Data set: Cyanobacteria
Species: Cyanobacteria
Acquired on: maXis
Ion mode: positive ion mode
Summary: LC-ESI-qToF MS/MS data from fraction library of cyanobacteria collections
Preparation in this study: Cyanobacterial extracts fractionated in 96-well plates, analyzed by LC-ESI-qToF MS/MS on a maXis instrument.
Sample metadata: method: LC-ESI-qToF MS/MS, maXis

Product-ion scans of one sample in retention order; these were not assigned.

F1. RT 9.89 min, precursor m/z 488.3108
144.0745:37 188.0989:100 232.1309:71 298.6749:38 351.1959:65 477.3318:71 477.8401:80 481.2742:37 485.2881:45 486.3619:74

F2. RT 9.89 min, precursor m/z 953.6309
158.9657:34 200.9514:30 226.9548:100 375.1103:25 401.9244:30 771.6465:27 875.2330:28 904.9037:26 948.7210:29 950.7300:57

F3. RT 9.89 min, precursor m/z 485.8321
144.0721:30 210.1180:26 232.1347:37 292.2297:19 351.2013:100 380.7788:18 477.3417:32 477.8380:47 482.5552:33 483.2782:22

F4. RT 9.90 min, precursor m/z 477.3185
111.0732:74 117.0909:66 133.0994:64 188.1005:100 227.0773:70 285.1620:70 332.9501:78 351.1871:75 399.2690:64 416.7343:68

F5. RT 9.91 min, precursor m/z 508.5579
146.1365:98 284.3427:88 371.1638:91 373.2011:100 373.2357:97 429.3800:86 437.2393:98 474.3352:78 499.8470:95 506.1707:78

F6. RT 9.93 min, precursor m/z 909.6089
226.9502:73 265.9563:32 430.9085:49 448.4853:29 634.8715:50 667.0413:29 770.8464:43 838.8648:38 905.7001:100 906.7057:34

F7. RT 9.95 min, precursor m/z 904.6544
133.0851:65 155.1794:40 158.9645:38 226.9527:100 355.2624:33 430.9178:59 634.8855:51 769.7856:33 801.8990:37 888.6753:51

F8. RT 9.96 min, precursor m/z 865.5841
109.0708:63 129.9860:51 184.0879:63 226.9508:100 253.8793:82 456.8410:65 733.8788:51 861.6769:59 861.7010:72 862.6697:70

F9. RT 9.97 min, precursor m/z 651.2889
503.2428:22 531.2334:20 549.2857:38 559.2712:100 560.2747:46 561.2782:29 579.2942:27 587.2680:45 588.2664:33 633.3002:43

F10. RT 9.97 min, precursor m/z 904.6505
108.1354:23 137.0598:21 177.1311:23 226.9502:100 257.0700:22 292.9110:22 362.9276:30 702.8836:25 838.8645:35 901.7585:23

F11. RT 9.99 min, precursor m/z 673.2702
538.2294:21 559.2714:21 583.2685:20 599.2628:100 600.2690:51 601.2725:40 610.2410:21 627.2513:43 628.2610:21 655.2910:22

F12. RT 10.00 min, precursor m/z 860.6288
51.9657:78 158.9634:81 184.0834:93 464.0832:83 616.7410:78 659.5112:80 699.4135:90 728.7814:92 802.4006:78 845.6296:100

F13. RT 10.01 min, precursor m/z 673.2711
537.2224:29 555.2671:18 583.2681:34 599.2640:100 600.2626:55 609.2472:26 627.2552:48 628.2604:28 655.2828:19 656.2897:23

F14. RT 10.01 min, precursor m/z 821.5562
109.0978:62 200.9403:66 223.1477:72 226.9520:65 475.3283:62 560.2770:84 566.8760:100 651.3167:93 679.8553:73 819.5274:80

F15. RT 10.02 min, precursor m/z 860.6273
121.0392:71 226.9756:69 253.8696:76 320.8596:100 371.1699:67 440.0864:73 518.2470:73 593.3552:73 597.2741:76 728.8457:70

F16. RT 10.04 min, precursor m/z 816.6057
97.1009:46 133.0871:47 177.1148:100 189.0953:53 191.0325:49 221.1369:46 226.9450:47 463.1182:46 478.3743:47 522.7324:47

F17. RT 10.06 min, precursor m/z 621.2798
460.2286:58 487.2569:33 533.2589:34 561.2784:100 562.2890:30 563.2931:24 575.2499:22 593.2764:25 594.2731:26 619.4372:29

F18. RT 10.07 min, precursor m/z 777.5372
166.9636:65 413.2556:77 446.8148:61 451.1399:57 467.1450:59 578.8323:56 643.3518:56 774.8770:100 775.2613:58 775.4650:81

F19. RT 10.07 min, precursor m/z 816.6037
129.9859:82 133.0834:86 157.0967:81 199.0992:98 333.9532:100 497.3306:73 599.8496:71 753.5479:73 780.5516:71 815.0955:84

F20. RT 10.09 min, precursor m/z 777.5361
184.0673:64 226.9549:63 393.2917:64 413.2603:88 430.9444:66 566.8759:100 729.4529:60 774.5581:78 774.8717:74 775.4500:84

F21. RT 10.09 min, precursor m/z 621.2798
165.0890:15 226.9486:15 460.2250:19 461.2233:24 462.2277:19 561.2864:100 562.2760:27 563.3043:18 593.2723:26 594.2963:21

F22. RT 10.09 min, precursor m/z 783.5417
226.9493:13 281.1766:8 301.1342:14 393.2974:100 394.2989:20 395.2984:9 413.2664:55 414.2652:14 779.5816:13 780.5814:8

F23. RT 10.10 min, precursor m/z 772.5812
121.0633:23 158.9672:37 226.9492:100 385.2332:35 386.2202:21 413.2619:24 430.9179:55 566.8909:29 685.4351:22 755.5869:25

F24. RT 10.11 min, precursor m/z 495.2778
223.2097:35 226.9496:98 270.3117:67 362.9431:38 413.2511:39 439.0632:38 463.7650:42 476.2869:35 492.5484:76 493.5511:100

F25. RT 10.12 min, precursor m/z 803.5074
189.0296:6 226.9505:7 301.1405:13 362.9250:9 410.4696:5 413.2066:6 413.2639:100 414.2660:28 415.2733:8 416.2911:6

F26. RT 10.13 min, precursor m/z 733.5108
197.1299:31 226.9477:35 257.1049:52 430.9109:100 461.3557:32 552.6503:33 566.8852:34 706.1455:38 729.6176:33 731.5173:35

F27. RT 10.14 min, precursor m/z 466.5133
242.2840:41 265.9595:56 269.2183:40 331.1694:32 400.1709:34 423.2280:37 455.2245:32 463.2732:32 463.3068:82 463.7795:100

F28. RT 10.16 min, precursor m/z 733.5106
226.9530:66 430.9136:100 498.8933:68 560.3268:38 729.4054:40 729.4518:38 729.5895:69 730.5854:53 730.8071:39 731.5575:41

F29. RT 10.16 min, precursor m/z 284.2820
154.0829:91 163.1434:70 201.9147:67 215.0492:73 243.8788:55 267.2873:100 270.1727:67

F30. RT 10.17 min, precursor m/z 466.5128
184.8933:50 214.2706:58 216.0486:51 224.9769:50 242.2904:100 404.2062:52 423.3072:48 427.2995:67 442.3395:66 443.3698:51

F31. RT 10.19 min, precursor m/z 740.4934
171.1297:17 197.1381:17 200.9526:18 226.9519:31 468.8065:18 484.3524:19 564.4932:100 648.5210:21 673.8943:18 737.4916:29

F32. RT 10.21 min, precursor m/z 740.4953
226.9476:18 261.0898:14 477.4950:14 536.7909:16 549.3463:18 564.4886:100 565.4912:45 601.1850:13 612.7571:14 738.4850:16

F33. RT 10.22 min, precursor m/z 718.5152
240.9748:12 252.2685:44 270.2782:45 272.2536:17 508.7610:12 524.5005:52 525.4979:18 542.5109:100 543.5151:40 544.5090:29

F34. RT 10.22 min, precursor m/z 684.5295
226.9488:85 294.9404:100 311.2490:56 352.8758:55 398.9289:51 479.2406:97 549.2296:61 580.2890:60 667.5292:72 681.3212:61

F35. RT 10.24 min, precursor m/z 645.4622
172.0965:53 226.9489:58 333.2847:64 362.9173:76 415.3323:53 430.9044:84 624.4731:56 642.3775:62 642.5137:57 643.4235:100

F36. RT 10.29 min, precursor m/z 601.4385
133.0902:65 158.9644:100 226.9535:98 295.1733:62 469.9305:59 489.5219:52 565.6108:66 581.3679:55 598.3829:72 599.3668:76

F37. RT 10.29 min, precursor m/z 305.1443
156.8947:83 171.9456:68 190.0573:78 193.1180:66 231.0868:66 252.9569:86 285.1653:64 292.8015:100 303.1112:75 303.1944:95

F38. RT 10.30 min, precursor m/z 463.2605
175.1523:37 226.9520:100 242.2807:33 253.1500:40 301.1670:39 379.1377:34 422.9616:36 424.2478:34 461.2653:34 461.3511:38

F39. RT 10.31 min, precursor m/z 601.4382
90.9772:64 153.0962:50 158.9682:59 226.9488:100 231.9409:61 398.3016:45 530.9788:50 598.3950:53 598.5828:45 599.4475:46

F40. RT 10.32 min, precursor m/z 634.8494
158.9650:62 226.9533:86 362.9239:100 430.9163:64 461.2367:52 561.2867:85 562.2891:74 563.2885:96 564.2825:43 564.3183:45

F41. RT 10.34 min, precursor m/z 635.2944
158.9630:26 226.9486:23 362.9269:57 430.9161:56 461.2317:18 498.9067:23 561.2845:100 562.2864:47 563.2997:47 607.3178:19

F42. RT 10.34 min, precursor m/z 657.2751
249.9583:57 265.9659:56 284.2917:62 326.1930:63 432.9124:56 469.1898:56 475.7005:56 539.2463:100 540.2368:87 654.9327:63

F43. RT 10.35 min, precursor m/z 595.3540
118.0814:36 158.9599:63 226.9491:100 243.1269:47 388.8575:35 392.9606:36 413.9188:35 430.9022:49 459.2881:37 593.2859:36

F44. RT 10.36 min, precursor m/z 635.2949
158.9608:16 226.9508:43 362.9275:38 430.9121:34 533.2562:17 561.2852:100 562.2919:26 563.2989:47 564.3032:30 607.2913:14

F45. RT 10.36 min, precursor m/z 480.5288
242.2747:100 277.9154:63 336.1611:66 399.2477:72 437.1767:70 442.3061:68 449.7419:73 455.2372:96 477.2633:68 477.3307:65

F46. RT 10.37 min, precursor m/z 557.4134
129.9927:72 197.9776:69 201.9233:69 335.2240:87 368.1734:70 420.6973:70 527.3889:73 528.3818:66 555.3162:100 555.4167:73

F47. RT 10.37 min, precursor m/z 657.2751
128.9555:73 181.0087:54 226.9505:67 343.2151:60 400.8082:65 417.9259:100 453.2181:56 456.8387:70 654.4340:57 655.3794:99

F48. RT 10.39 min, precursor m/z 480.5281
242.2818:100 251.1214:42 256.2974:49 270.3220:41 289.1895:48 362.0962:40 446.2761:40 468.3550:41 476.8485:44 478.2551:53

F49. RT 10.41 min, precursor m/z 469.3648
116.0574:12 226.9505:13 357.2683:12 383.1598:10 424.4608:13 466.5341:100 466.8916:11 467.2517:17 467.5385:57 467.8339:11

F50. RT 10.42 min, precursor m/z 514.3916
210.1162:82 243.9413:76 301.1363:72 318.7810:83 331.9488:75 413.2479:69 511.2884:83 511.4136:100 511.8110:76 512.3956:89

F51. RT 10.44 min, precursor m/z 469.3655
160.2031:17 265.9630:22 335.0896:16 400.1914:17 400.7928:17 413.3697:16 427.2788:21 466.3288:18 466.5330:100 467.5361:81

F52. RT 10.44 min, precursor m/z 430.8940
158.9603:11 159.1242:9 177.1100:9 184.8872:12 226.9496:100 362.1950:10 388.3515:10 428.2243:9 429.3156:18 429.3702:25

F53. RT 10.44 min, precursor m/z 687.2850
541.2169:52 556.2371:47 600.2648:33 615.3226:27 656.2881:54 657.2925:33 683.4348:100 684.4375:74 684.9930:28 685.4362:85

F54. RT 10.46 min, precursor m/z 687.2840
541.2150:100 542.2239:42 556.2439:52 557.2383:40 656.3010:92 657.2939:79 658.3041:39 683.4373:49 684.4364:41 685.4374:54

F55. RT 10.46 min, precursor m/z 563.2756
226.9483:48 434.2463:70 435.2507:79 436.2512:46 447.2174:96 461.2354:66 517.2647:38 534.2665:38 535.2779:100 561.2838:38

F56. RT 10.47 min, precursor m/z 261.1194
173.7879:48 175.0180:57 190.9089:77 202.1155:58 246.8875:63 258.2773:61 259.0767:100 259.1118:100 259.2817:42

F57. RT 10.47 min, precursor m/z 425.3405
107.9677:76 109.1019:63 161.0983:64 172.1719:69 218.9191:63 239.8703:69 297.3659:63 331.4048:88 381.4083:67 423.2246:100

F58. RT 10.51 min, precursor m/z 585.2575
226.9569:37 242.9291:34 265.9274:31 451.3334:29 521.9016:25 548.4857:29 582.4046:100 582.8954:49 583.2853:30 583.3377:47

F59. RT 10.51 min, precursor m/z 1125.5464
562.2932:10 563.3021:100 564.3038:46 565.3018:10

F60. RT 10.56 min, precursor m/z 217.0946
121.0367:59 215.1202:100

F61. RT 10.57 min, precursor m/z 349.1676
107.9819:100 213.8596:68 216.1740:68 252.1183:85 279.0906:90 347.1323:59 347.1785:83 347.2527:63

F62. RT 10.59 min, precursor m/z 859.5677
226.9520:24 269.0875:8 388.8409:10 426.4602:7 441.2944:100 442.2989:11 443.2955:8 566.8847:9 790.2900:8 857.5601:11

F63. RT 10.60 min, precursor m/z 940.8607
226.9499:12 240.2187:6 266.9662:5 294.9413:10 351.8039:5 433.3436:5 522.5950:100 523.5964:45 524.6020:14 566.8993:6

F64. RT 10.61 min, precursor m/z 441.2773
265.2262:12 284.2923:14 306.8883:13 315.1575:20 316.1565:12 409.7793:16 438.2436:18 438.5021:100 439.2325:22 439.5063:87

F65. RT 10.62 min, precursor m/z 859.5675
158.9607:15 184.8879:6 226.9524:16 438.4975:11 439.4940:6 441.2984:100 442.2956:52 443.3052:6 480.2354:6 494.5614:9

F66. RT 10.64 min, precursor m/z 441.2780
260.8867:10 306.8885:17 351.2821:9 371.1652:9 438.2430:15 438.5047:100 439.1226:8 439.2826:10 439.3340:20 439.5080:63

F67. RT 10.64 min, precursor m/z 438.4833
167.0358:71 201.0363:78 239.2730:74 284.3127:100 306.8901:72 334.7486:79 392.1651:83 406.2179:86 407.1852:76 419.1478:76

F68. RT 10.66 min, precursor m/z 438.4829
315.1594:59 316.1532:42 340.6721:47 371.1655:60 372.1770:40 381.3114:45 395.1859:44 399.2200:40 399.7531:45 436.3517:100

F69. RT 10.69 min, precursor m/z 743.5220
158.9640:9 226.9526:11 376.2450:15 377.2445:11 404.9152:7 430.9105:8 469.9188:13 489.3288:100 490.3356:35 491.3309:9

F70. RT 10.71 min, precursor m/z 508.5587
226.9511:30 270.3220:17 306.8906:34 374.8904:19 437.2531:19 439.1514:22 440.1483:17 441.2961:100 442.3022:20 506.5680:36

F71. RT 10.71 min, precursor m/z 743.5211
196.0859:9 226.9491:14 250.1428:9 265.9689:13 376.2452:53 377.2470:9 469.9278:8 489.3264:100 490.3349:51 741.4558:8

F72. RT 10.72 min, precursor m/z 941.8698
158.9606:8 226.9484:10 362.9205:15 498.8955:10 522.5944:100 523.5974:46 549.8832:8 634.8677:10 770.8329:8 810.7762:11

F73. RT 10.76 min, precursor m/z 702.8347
158.9642:25 226.9502:46 275.1676:10 362.9261:31 420.8858:11 430.9135:100 431.9255:15 432.9255:9 498.9019:23 566.8901:29

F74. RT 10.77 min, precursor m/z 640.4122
158.9634:100 207.2155:70 243.1805:74 265.9607:81 336.9321:88 569.3317:88 570.3203:70 626.6669:73 637.3912:100 638.3096:87

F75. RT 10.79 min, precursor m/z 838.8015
226.9502:100 296.8949:11 394.8797:11 423.8285:12 430.9127:16 566.8850:49 567.8834:16 634.8580:18 634.8894:18 703.8632:11

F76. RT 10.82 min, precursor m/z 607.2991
158.9637:53 184.8876:65 430.9021:45 460.2295:44 461.2442:66 462.2410:44 561.2827:83 562.2910:100 605.3647:62 605.4129:58

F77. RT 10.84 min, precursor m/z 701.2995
158.9645:45 226.9522:56 430.9159:100 498.9042:60 541.2274:38 555.2387:26 566.8902:29 610.2440:22 655.2904:42 657.3015:43

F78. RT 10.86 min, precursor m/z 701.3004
158.9599:55 226.9490:100 294.9388:31 362.9239:39 430.9138:70 510.2031:53 559.2730:37 566.8817:44 656.2805:27 658.3339:29

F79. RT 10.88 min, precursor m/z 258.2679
182.1912:84 223.1353:100 243.8505:84 256.3088:84

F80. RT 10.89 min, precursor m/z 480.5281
202.2484:14 242.2773:20 260.7654:15 270.3099:16 271.3188:19 293.1830:14 441.2943:100 442.2952:19 478.3309:15 478.4789:16

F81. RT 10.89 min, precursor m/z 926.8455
158.9657:9 226.9501:28 494.5637:100 495.5644:50 496.5751:19 502.2907:10 508.5761:16 509.5833:11 606.3402:9 608.8668:8

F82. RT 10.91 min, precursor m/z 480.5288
229.2664:29 256.2946:25 270.3203:24 276.9444:27 413.2764:24 441.2947:100 442.3004:51 477.3087:49 478.3244:42 478.4146:24

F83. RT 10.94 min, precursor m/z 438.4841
144.0771:24 195.0898:24 214.2533:47 242.2859:32 284.2934:35 302.1804:23 315.1814:24 371.1646:100 396.7585:24 436.5000:25

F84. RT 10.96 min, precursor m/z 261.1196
259.0852:100 259.1172:57 259.1648:65 259.2764:71

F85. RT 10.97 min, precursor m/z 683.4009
158.9661:62 226.9501:100 253.1127:37 496.2661:37 514.2817:39 522.5898:39 613.3386:49 664.5820:36 679.4705:38 681.3501:45

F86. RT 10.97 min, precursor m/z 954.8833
226.9488:18 240.9140:7 242.9347:7 270.9721:6 362.9251:8 439.7823:7 522.5973:100 523.5989:35 524.6013:9 871.5295:7

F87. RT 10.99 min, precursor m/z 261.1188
134.0609:66 205.0860:66 219.0958:72 258.2805:68 259.0822:100 259.1096:72 259.1416:89 259.2666:83 259.2949:81

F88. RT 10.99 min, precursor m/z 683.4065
226.9476:100 229.0912:62 250.1788:52 331.1837:66 362.9786:49 391.9162:47 495.2588:59 503.5495:50 614.3403:45 619.4518:47

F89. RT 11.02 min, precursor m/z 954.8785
221.1332:11 226.9545:11 370.2152:10 494.5620:16 495.5610:11 522.5969:100 523.6014:50 524.6015:15 735.9224:10 869.5422:10

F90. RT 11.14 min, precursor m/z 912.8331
158.9650:16 158.9909:9 165.0199:9 226.9511:34 492.5435:9 494.5641:100 495.5681:70 522.6011:11 784.7726:9 910.6604:10

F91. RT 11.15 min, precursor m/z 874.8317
226.9516:31 430.9073:11 441.3001:9 455.3195:10 494.5625:100 495.5680:20 498.8936:12 567.8904:13 636.8814:9 741.8805:9

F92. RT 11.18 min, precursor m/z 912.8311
226.9505:39 362.9271:11 494.5640:100 495.5694:28 521.4647:10 522.5941:15 523.5993:16 536.2817:9 909.6293:10 910.6410:9

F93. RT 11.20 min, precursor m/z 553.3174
226.9547:3 441.2139:3 493.5511:2 497.2786:100 498.2826:37 499.2857:6 550.6240:6 551.3536:17 551.6266:6

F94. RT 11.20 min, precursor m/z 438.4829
79.9433:83 129.9882:67 142.0582:92 165.0148:68 242.2847:68 313.1909:78 342.8760:75 364.9611:71 423.0561:68 435.3891:100

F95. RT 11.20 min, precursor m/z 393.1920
134.0983:100 149.0258:39 158.9642:56 226.9533:39 268.3015:35 313.1663:31 322.2509:32 324.2626:39 366.7122:39 370.8784:31

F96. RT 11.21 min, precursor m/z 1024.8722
133.9827:10 226.9511:27 282.3225:8 379.1845:9 494.5633:100 495.5699:19 496.5768:25 522.6012:8 532.1447:10 660.7843:9

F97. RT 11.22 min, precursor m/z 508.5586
226.9469:62 256.2951:100 270.3144:71 298.6779:43 371.1621:92 441.2937:94 442.3033:86 469.3281:67 506.5360:74 506.5721:100

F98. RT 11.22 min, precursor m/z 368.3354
149.8357:16 252.8710:17 282.3120:100 283.3201:29 308.3332:45 309.3277:16 309.3522:17 326.3359:56 327.3441:26 353.3582:17

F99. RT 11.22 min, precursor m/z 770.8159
158.9619:17 226.9516:100 362.9257:23 430.9082:14 494.5474:22 498.8930:16 566.8883:15 634.8755:39 635.8688:14 768.5179:17

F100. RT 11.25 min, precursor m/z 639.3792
170.0944:27 199.0872:30 226.9509:100 362.9258:29 431.9126:39 569.3173:38 569.4485:41 606.3823:30 618.2911:35 636.4157:39
